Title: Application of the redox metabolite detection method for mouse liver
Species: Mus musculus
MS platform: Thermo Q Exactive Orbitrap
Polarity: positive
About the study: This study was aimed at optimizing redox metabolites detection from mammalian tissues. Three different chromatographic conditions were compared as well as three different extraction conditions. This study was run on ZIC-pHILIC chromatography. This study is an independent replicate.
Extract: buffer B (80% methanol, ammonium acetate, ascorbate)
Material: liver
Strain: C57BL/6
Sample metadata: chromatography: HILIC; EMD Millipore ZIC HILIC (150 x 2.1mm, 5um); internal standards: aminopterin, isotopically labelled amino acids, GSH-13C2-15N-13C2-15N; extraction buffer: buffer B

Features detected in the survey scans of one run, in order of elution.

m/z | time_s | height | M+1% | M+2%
157.134 | 436 | 3.4e4 | - | -
198.113 | 436 | 3.1e4 | - | -
206.103 | 437 | 4.6e4 | - | -
194.175 | 437 | 3.4e4 | - | -
193.159 | 437 | 2.8e4 | - | -
277.180 | 437 | 2.6e4 | - | -
127.112 | 437 | 2.5e4 | - | -
170.118 | 437 | 2.3e4 | - | -
150.998 | 439 | 1.6e5 | - | -
190.050 | 439 | 5.3e4 | - | -
115.075 | 439 | 3.2e4 | - | -
254.971 | 439 | 2.5e4 | - | -
106.086 | 439 | 2.1e4 | - | -
235.038 | 440 | 7.9e4 | - | -
219.097 | 440 | 3.4e4 | - | -
276.126 | 440 | 3.0e4 | - | -
217.107 | 440 | 3.0e4 | - | -
183.102 | 440 | 2.9e4 | - | -
192.113 | 440 | 1.9e4 | - | -
155.043 | 442 | 1.1e5 | - | -
192.123 | 442 | 6.5e4 | - | -
172.980 | 442 | 5.5e4 | - | -
87.092 | 442 | 2.8e4 | - | -
159.157 | 442 | 2.8e4 | - | -
99.055 | 442 | 2.6e4 | - | -
557.246 | 442 | 2.6e4 | - | -
448.350 | 442 | 2.5e4 | - | -
314.181 | 443 | 8.7e4 | - | -
116.066 | 443 | 8.2e4 | - | -
75.076 | 443 | 5.8e4 | - | -
200.027 | 443 | 4.8e4 | - | -
138.091 | 443 | 4.1e4 | - | -
96.957 | 443 | 2.4e4 | - | -
160.035 | 445 | 6.3e4 | - | -
116.074 | 445 | 5.8e4 | - | -
473.103 | 445 | 3.6e4 | - | -
139.087 | 445 | 3.5e4 | - | -
614.483 | 445 | 3.5e4 | - | -
73.076 | 445 | 3.0e4 | - | -
306.300 | 445 | 2.8e4 | - | -
194.103 | 445 | 2.7e4 | - | -
209.139 | 445 | 2.4e4 | - | -
580.322 | 445 | 2.3e4 | - | -
115.050 | 446 | 1.8e5 | - | -
119.049 | 446 | 1.1e5 | - | -
159.065 | 446 | 9.1e4 | - | -
400.146 | 446 | 8.3e4 | - | -
90.055 | 446 | 8.0e4 | - | -
182.190 | 446 | 5.8e4 | - | -
121.081 | 446 | 5.7e4 | - | -
493.350 | 446 | 5.4e4 | - | -
117.068 | 446 | 4.7e4 | - | -
211.105 | 446 | 4.2e4 | - | -
588.110 | 446 | 4.1e4 | - | -
194.067 | 446 | 3.9e4 | - | -
236.072 | 446 | 3.8e4 | - | -
154.086 | 446 | 3.6e4 | - | -
185.117 | 446 | 3.4e4 | - | -
130.068 | 446 | 3.2e4 | - | -
226.097 | 446 | 2.9e4 | - | -
752.514 | 446 | 2.8e4 | - | -
439.382 | 446 | 2.7e4 | - | -
404.236 | 446 | 2.6e4 | - | -
329.046 | 448 | 2.1e5 | - | -
123.044 | 448 | 1.9e5 | - | -
226.045 | 448 | 1.4e5 | - | -
115.123 | 448 | 1.3e5 | - | -
147.044 | 448 | 1.2e5 | - | -
116.067 | 448 | 9.2e4 | - | -
250.051 | 448 | 8.6e4 | - | -
116.067 | 448 | 7.3e4 | - | -
348.091 | 448 | 6.7e4 | - | -
247.092 | 448 | 6.3e4 | - | -
248.027 | 448 | 5.4e4 | - | -
520.436 | 448 | 4.4e4 | - | -
143.040 | 448 | 4.2e4 | - | -
358.172 | 448 | 4.1e4 | - | -
270.217 | 448 | 4.0e4 | - | -
308.279 | 448 | 4.0e4 | - | -
345.020 | 448 | 3.6e4 | - | -
116.076 | 448 | 3.4e4 | - | -
280.162 | 448 | 3.4e4 | - | -
169.170 | 448 | 3.0e4 | - | -
326.378 | 448 | 2.8e4 | - | -
131.118 | 448 | 2.8e4 | - | -
91.054 | 448 | 2.2e4 | - | -
181.122 | 448 | 2.2e4 | - | -
189.123 | 449 | 1.7e5 | 13 | -
174.085 | 449 | 1.1e5 | - | -
145.100 | 449 | 9.1e4 | - | -
244.933 | 449 | 4.1e4 | - | -
351.028 | 449 | 4.0e4 | - | -
142.098 | 449 | 3.9e4 | - | -
201.087 | 449 | 3.6e4 | - | -
191.105 | 449 | 3.6e4 | - | -
477.398 | 449 | 3.1e4 | - | -
173.154 | 449 | 3.0e4 | - | -
112.076 | 449 | 2.8e4 | - | -
466.156 | 449 | 2.8e4 | - | -
316.188 | 449 | 2.7e4 | - | -
